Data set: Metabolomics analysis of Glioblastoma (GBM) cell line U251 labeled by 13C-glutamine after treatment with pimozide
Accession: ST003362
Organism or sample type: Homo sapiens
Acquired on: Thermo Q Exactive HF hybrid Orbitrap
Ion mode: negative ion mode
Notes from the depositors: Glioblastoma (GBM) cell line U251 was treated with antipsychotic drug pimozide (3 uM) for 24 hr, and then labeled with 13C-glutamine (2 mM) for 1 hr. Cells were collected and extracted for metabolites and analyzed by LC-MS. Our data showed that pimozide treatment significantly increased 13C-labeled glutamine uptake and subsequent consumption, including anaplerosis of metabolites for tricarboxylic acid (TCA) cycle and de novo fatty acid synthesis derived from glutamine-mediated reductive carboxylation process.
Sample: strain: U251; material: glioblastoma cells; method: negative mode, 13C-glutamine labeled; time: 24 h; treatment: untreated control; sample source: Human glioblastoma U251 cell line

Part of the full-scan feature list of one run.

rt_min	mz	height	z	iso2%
1.31	608.079	3.9e6	1	-
1.32	192.034	3.5e6	1	5
1.32	347.075	1.7e6	1	32
1.32	289.069	2.1e6	1	29
1.33	132.012	2.1e6	-	-
1.35	197.808	2.4e7	1	48
1.35	195.811	2.0e7	1	-
1.35	201.802	2.4e6	-	-
1.35	270.797	1.7e6	-	-
1.36	268.800	2.6e6	-	-
1.36	102.957	7.8e6	1	32
1.38	155.046	2.3e6	1	-
1.38	217.083	1.9e6	1	-
1.39	162.041	1.6e7	1	1
1.39	192.051	2.6e6	1	-
1.39	153.982	1.6e6	1	3
1.39	152.986	2.1e6	-	-
1.39	195.051	2.1e6	1	-
1.40	96.960	4.4e6	-	-
1.40	236.023	2.9e6	1	-
1.40	504.942	2.4e6	-	-
1.40	505.988	1.3e8	1	3
1.40	527.969	3.7e7	1	3
1.40	482.960	1.3e7	1	-
1.40	543.941	2.1e6	-	-
1.40	528.471	2.6e6	1	-
1.40	192.034	2.1e6	1	-
1.41	425.080	3.1e6	1	10
1.41	184.986	2.1e6	1	-
1.41	245.043	2.0e6	-	-
1.41	290.087	1.8e6	-	-
1.42	308.098	7.1e6	1	3
1.42	538.960	4.7e6	-	-
1.42	549.951	4.3e6	1	-
1.42	585.929	3.0e6	-	-
1.42	326.064	2.7e6	1	31
1.42	347.075	4.0e6	1	32
1.43	166.018	1.0e7	1	4
1.43	269.054	4.7e6	1	33
1.44	87.009	4.8e6	1	-
1.46	190.018	3.6e6	-	-
1.46	112.040	3.4e6	1	-
1.48	160.842	3.0e7	-	-
1.48	162.839	2.8e7	-	-
1.48	164.836	9.0e6	-	-
1.49	162.023	3.2e6	-	-
1.49	197.808	9.1e6	1	47
1.49	195.811	7.6e6	-	-
1.49	158.847	1.8e6	-	-
1.50	175.036	3.8e6	1	-
1.50	132.030	2.7e6	-	-
1.50	179.049	2.4e6	-	-
1.50	136.044	1.7e6	-	-
1.53	133.014	1.9e8	1	10
1.53	137.028	1.4e8	1	1
1.53	136.024	2.3e7	-	-
1.53	115.004	9.7e6	1	11
1.53	190.973	5.2e6	1	32
1.53	521.982	1.2e7	1	3
1.53	119.017	7.4e6	-	-
1.53	293.031	5.0e6	1	13
1.53	194.986	3.8e6	-	-
1.53	289.017	3.6e6	1	22
1.54	543.965	4.2e6	1	-
1.54	212.955	2.1e6	-	-
1.57	322.044	9.0e6	1	2
1.57	191.020	7.7e6	1	11
1.57	195.033	4.3e6	1	2
1.59	426.022	2.5e7	1	3
1.59	483.980	3.0e6	1	36
1.59	448.004	1.6e6	1	-
1.60	103.004	6.5e6	1	-
1.60	144.030	4.0e6	1	-
1.62	164.836	3.6e6	1	11
1.62	160.842	1.2e7	1	94
1.63	197.808	5.9e6	1	48
1.63	195.811	4.7e6	-	-
1.63	117.019	2.9e6	1	-
1.65	204.004	6.4e6	1	30
1.65	214.033	2.5e6	-	-
1.65	98.025	2.0e6	1	-
1.65	146.046	9.1e7	1	1
1.65	116.035	3.4e6	1	-
1.65	293.099	2.3e6	1	2
1.65	112.986	2.1e7	1	-
1.66	247.976	1.7e6	-	-
1.67	190.018	1.0e7	-	-
1.67	146.983	2.5e6	-	-
1.67	112.040	1.3e7	1	-
1.67	192.034	5.1e6	1	5
1.67	275.088	4.4e6	1	-
1.67	150.031	1.7e7	-	-
1.67	145.014	1.3e7	1	2
1.67	116.072	8.1e6	1	-
1.67	231.062	6.9e6	1	-
1.67	259.004	6.8e6	1	3
1.67	130.051	5.6e6	1	-
1.67	261.072	5.2e6	1	6
1.67	173.009	3.8e6	-	-
1.67	105.038	3.5e6	-	-
1.67	157.012	3.4e6	-	-
1.67	206.067	3.3e6	1	-
1.67	178.054	3.0e6	1	8
1.67	323.028	2.9e6	1	-
1.67	201.038	2.8e6	1	-
1.67	101.024	2.7e6	1	3
1.67	233.030	2.6e6	1	-
1.67	187.072	2.3e6	1	-
1.67	346.055	1.9e6	1	-
1.67	203.067	1.8e6	1	-
1.67	148.024	1.7e6	-	-
1.67	540.053	1.6e6	1	12
1.67	89.024	2.1e8	1	1
1.67	174.041	1.8e8	1	1
1.67	662.102	6.4e6	1	6
1.67	442.017	5.0e6	1	2
1.67	742.068	1.9e6	1	-
1.69	148.044	4.9e6	-	-
1.70	306.076	2.0e8	-	-
1.70	311.093	4.9e7	1	4
1.70	328.058	1.8e7	1	-
1.70	333.075	4.6e6	-	-
1.70	308.071	7.7e6	-	-
1.70	309.089	1.9e6	-	-
1.71	307.079	2.4e7	-	-
1.71	613.161	5.0e6	1	13
1.71	635.142	2.9e6	1	14
1.71	618.177	2.6e6	1	13
1.72	386.017	2.2e6	1	37
1.72	364.035	1.8e6	-	-
1.73	217.083	3.4e6	1	-
1.74	147.030	2.6e7	-	-
1.74	152.047	2.8e6	-	-
1.75	129.019	3.9e6	1	-
1.78	160.842	1.5e7	-	-
1.78	162.839	1.4e7	-	-
1.78	197.808	5.8e6	-	-
1.78	164.836	4.5e6	-	-
1.78	199.805	2.7e6	1	22
1.78	195.811	4.7e6	1	-
1.79	92.928	6.4e6	-	-
1.79	102.957	4.6e6	-	-
1.79	94.925	4.5e6	-	-
1.86	191.020	5.9e7	-	-
1.86	194.030	5.9e6	-	-
1.87	192.023	5.0e6	-	-
1.87	111.009	2.5e6	-	-
1.88	195.033	3.1e7	1	2
1.88	193.026	6.3e6	-	-
2.03	197.808	5.5e6	-	-
2.03	195.811	4.5e6	-	-
2.04	199.805	2.6e6	-	-
2.25	242.176	5.3e6	1	2
2.37	133.052	6.0e6	-	-
2.37	128.035	2.4e6	-	-
2.40	214.145	1.6e6	1	-
2.45	147.030	3.6e6	-	-
2.49	173.009	2.2e6	1	-
2.53	306.076	4.3e7	1	4
2.53	311.093	1.0e7	1	-
2.59	195.033	1.4e7	1	-
2.59	191.020	2.7e7	1	11
2.59	194.030	2.7e6	-	-
2.61	115.004	4.1e6	1	9
2.61	119.017	2.7e6	-	-
2.84	160.842	9.2e6	-	-
2.84	162.839	8.5e6	1	31
2.84	133.052	2.9e6	-	-
2.91	115.004	1.7e6	-	-
2.98	188.056	2.6e6	1	1
3.01	208.028	1.9e6	1	-
3.27	197.808	1.9e7	-	-
3.27	255.822	2.1e6	-	-
3.27	201.802	1.9e6	-	-
3.35	195.811	1.6e7	-	-
3.35	199.805	9.0e6	-	-
3.35	207.837	2.7e6	-	-
3.35	257.819	2.1e6	-	-
3.37	205.840	3.0e6	-	-
3.53	117.019	3.7e6	1	5
3.53	130.087	2.2e6	-	-
3.62	180.067	7.3e6	1	1
3.65	188.056	4.9e6	-	-
3.70	342.044	1.7e6	1	-
3.71	320.062	2.5e7	1	3
3.71	302.051	6.1e6	1	3
3.84	168.067	1.7e6	-	-
4.01	105.960	2.8e6	1	5
4.01	113.003	9.3e6	1	-
4.01	112.006	2.3e6	-	-
4.03	248.973	4.4e6	1	-
4.11	180.067	1.2e7	1	1
4.14	265.147	1.9e6	1	4
4.16	182.009	2.0e6	1	-
4.17	162.982	2.5e6	1	-
4.17	135.971	1.2e7	1	4
4.19	130.087	7.0e6	1	-
4.27	182.989	2.2e6	1	-
4.28	144.992	1.6e6	1	-
4.28	112.986	1.8e7	1	-
4.28	68.996	2.6e6	1	-
4.32	320.062	1.4e7	1	3
4.32	302.051	3.5e6	1	2
4.42	116.929	4.2e6	-	-
4.42	134.895	4.1e6	-	-
4.47	190.054	3.6e6	-	-
4.48	182.989	2.7e6	1	1
4.50	85.004	8.9e6	1	-
4.54	115.921	2.8e6	-	-
4.54	100.934	6.6e6	-	-
4.54	144.923	4.3e6	-	-
4.60	89.024	9.3e7	1	-
4.60	244.969	2.4e6	-	-
4.60	129.056	1.7e6	-	-
4.61	243.968	1.6e7	-	-
4.61	197.808	1.0e7	-	-
4.61	195.811	8.3e6	-	-
4.61	199.805	4.7e6	-	-
4.64	99.926	9.2e6	-	-
4.65	171.947	1.6e6	-	-
4.69	144.923	3.7e6	-	-
4.69	115.921	2.7e6	-	-
4.69	255.822	2.0e6	-	-
4.69	257.819	1.9e6	-	-
4.73	130.051	2.3e6	1	-
4.73	162.023	4.5e6	1	4
4.73	149.995	2.6e6	-	-
4.74	248.973	7.2e6	1	-
4.74	113.003	2.8e6	-	-
4.74	145.051	3.8e6	1	-
4.74	162.982	1.8e6	-	-
4.76	131.035	7.1e6	1	1
4.77	135.971	2.1e6	1	4
4.78	112.986	3.6e7	1	-
4.78	68.996	5.8e6	1	-
4.79	332.096	6.7e6	1	2
4.80	192.034	6.0e6	1	4
4.80	165.019	1.9e7	1	1
4.80	121.029	4.5e6	1	-
4.80	411.144	2.0e6	1	-
4.81	218.103	1.7e8	1	1
4.81	437.214	3.0e7	1	4
4.81	318.028	5.5e6	1	5
4.81	254.080	4.3e6	1	34
4.81	286.090	1.9e6	1	-
4.81	281.099	6.4e6	1	2
4.82	195.811	6.4e6	-	-
4.82	134.895	3.2e6	-	-
4.82	197.808	7.8e6	-	-
4.82	199.805	3.6e6	1	21
4.84	100.934	5.3e6	-	-
4.85	100.961	2.0e6	-	-
4.86	115.921	2.4e6	1	-
4.86	61.988	4.9e6	-	-
4.86	144.923	3.5e6	-	-
4.90	117.019	1.5e7	1	5
4.90	121.033	5.6e6	-	-
4.91	75.009	2.3e6	-	-
4.93	99.926	2.9e6	-	-
5.00	161.046	7.8e6	1	-
5.05	133.052	1.1e7	-	-
5.05	128.035	4.3e6	1	1
5.08	255.822	6.3e6	-	-
5.08	257.819	6.0e6	-	-
5.08	259.816	2.0e6	-	-
5.13	243.899	8.0e6	-	-
5.13	245.894	2.9e6	1	14
5.13	161.914	2.1e6	-	-
5.13	61.988	4.5e7	1	1
5.13	146.966	3.0e6	-	-
5.14	103.004	2.7e6	1	1
5.17	87.009	1.9e6	1	-
5.29	312.095	3.7e6	1	2
5.29	302.066	2.7e6	-	-
5.30	279.039	4.5e6	1	32
5.42	173.009	5.9e6	-	-
5.42	177.023	3.2e6	1	2
5.42	129.019	1.6e6	-	-
5.57	134.047	1.7e6	-	-
5.58	231.931	2.1e6	1	-
5.58	194.906	2.0e6	-	-
5.65	80.917	3.5e6	-	-
5.65	78.919	3.4e6	-	-
5.65	301.769	2.6e6	1	47
5.65	299.771	1.7e6	1	-
5.71	146.046	9.7e6	1	1
5.71	188.056	8.6e6	1	1
5.72	147.030	7.6e6	1	1
5.75	166.018	1.9e6	-	-
5.81	208.028	7.7e6	1	4
5.82	164.072	3.3e7	1	1
5.87	199.805	2.0e7	1	22
5.87	193.816	2.1e6	-	-
5.88	197.808	4.2e7	-	-
5.88	195.811	3.5e7	-	-
5.89	255.822	2.0e7	-	-
5.89	257.819	1.9e7	-	-
5.89	259.815	6.6e6	-	-
5.93	130.087	1.4e7	1	-
5.94	174.041	1.9e7	1	1
5.98	255.822	1.8e7	-	-
5.98	257.819	1.7e7	-	-
5.98	259.815	5.6e6	-	-
5.99	140.986	1.8e6	-	-
6.01	203.082	5.7e6	1	1
6.06	149.008	3.1e6	1	-
6.06	192.033	2.2e6	1	-
6.06	217.083	1.8e6	-	-
6.06	226.985	1.8e6	-	-
6.07	130.087	1.4e7	1	-
6.07	147.012	3.3e6	-	-
6.14	256.059	1.8e6	-	-
6.17	187.037	2.3e6	-	-
6.17	196.811	2.1e6	-	-
6.17	197.808	1.2e8	-	-
6.17	195.811	1.0e8	-	-
6.17	199.805	5.6e7	1	21
6.17	193.816	6.2e6	-	-
6.17	198.808	2.6e6	-	-
6.18	133.014	1.0e7	1	10
6.18	137.028	7.2e6	-	-
6.18	148.044	5.8e6	-	-
6.19	226.985	4.8e6	-	-
6.19	191.020	2.2e6	-	-
6.19	318.061	1.8e6	1	43
6.20	172.843	4.9e6	-	-
6.20	262.962	1.9e6	-	-
6.21	174.840	4.7e6	-	-
6.27	219.077	2.5e6	-	-
6.29	354.151	2.1e6	1	65
6.29	259.816	6.0e6	-	-
6.30	255.822	1.9e7	-	-
6.30	257.819	1.8e7	-	-
6.35	245.043	2.0e6	1	38
6.35	153.869	6.0e6	-	-
6.35	155.866	3.9e6	-	-
6.36	168.067	2.1e7	1	1
6.36	204.043	6.3e6	1	32
6.36	217.029	2.5e6	-	-
6.36	150.056	2.1e6	-	-
6.37	215.033	7.4e6	-	-
6.37	302.966	4.9e6	-	-
6.38	226.985	6.4e6	-	-
6.38	224.989	5.7e6	-	-
6.38	116.072	1.7e6	1	-
6.39	288.908	3.7e6	-	-
6.39	286.911	3.6e6	-	-
6.40	210.931	1.6e7	-	-
6.42	194.906	1.9e6	-	-
6.42	136.892	6.1e6	-	-
6.43	160.842	5.8e7	-	-
6.43	162.839	5.4e7	-	-
6.43	164.836	1.6e7	-	-
6.43	256.059	9.8e6	1	29
6.43	338.943	1.8e6	1	48
6.43	134.895	1.8e7	-	-
6.43	192.034	1.4e7	1	1
6.43	158.847	3.4e6	-	-
6.43	262.962	3.4e6	1	10
6.44	135.895	2.1e6	-	-
6.45	212.927	3.0e6	-	-
6.45	260.965	8.0e6	-	-
6.45	174.041	4.2e6	-	-
6.45	166.833	1.9e6	-	-
6.47	208.934	2.7e7	-	-
6.47	218.067	1.9e7	1	1
6.47	188.056	1.0e7	1	-
6.47	174.954	1.8e6	-	-
6.47	172.958	1.8e6	-	-
6.47	209.934	2.8e6	-	-
6.51	217.048	3.1e6	-	-
6.55	150.031	2.0e6	-	-
6.58	108.902	1.5e8	-	-
6.58	110.899	1.1e8	-	-
6.58	112.896	2.3e7	-	-
6.58	184.832	1.6e7	-	-
6.58	182.834	1.5e7	-	-
6.58	256.767	9.5e6	-	-
6.58	260.761	9.4e6	-	-
6.58	118.931	8.4e6	-	-
6.58	186.829	6.5e6	-	-
6.58	262.758	2.9e6	-	-
6.58	128.960	2.6e6	-	-
6.58	332.697	1.7e7	-	-
6.58	258.764	1.5e7	-	-
6.58	334.694	1.4e7	-	-
6.58	330.699	9.1e6	-	-
6.58	406.629	7.0e6	-	-
6.58	336.691	6.2e6	-	-
6.58	482.558	5.3e6	-	-
6.58	480.561	4.5e6	-	-
6.58	410.623	4.2e6	-	-
6.58	484.556	4.1e6	-	-
6.58	120.928	3.2e6	-	-
6.58	404.632	3.0e6	-	-
6.58	486.553	1.8e6	-	-
6.58	478.564	1.7e6	-	-
6.58	338.688	1.7e6	-	-
6.58	408.626	7.0e6	-	-
6.58	556.491	3.1e6	-	-
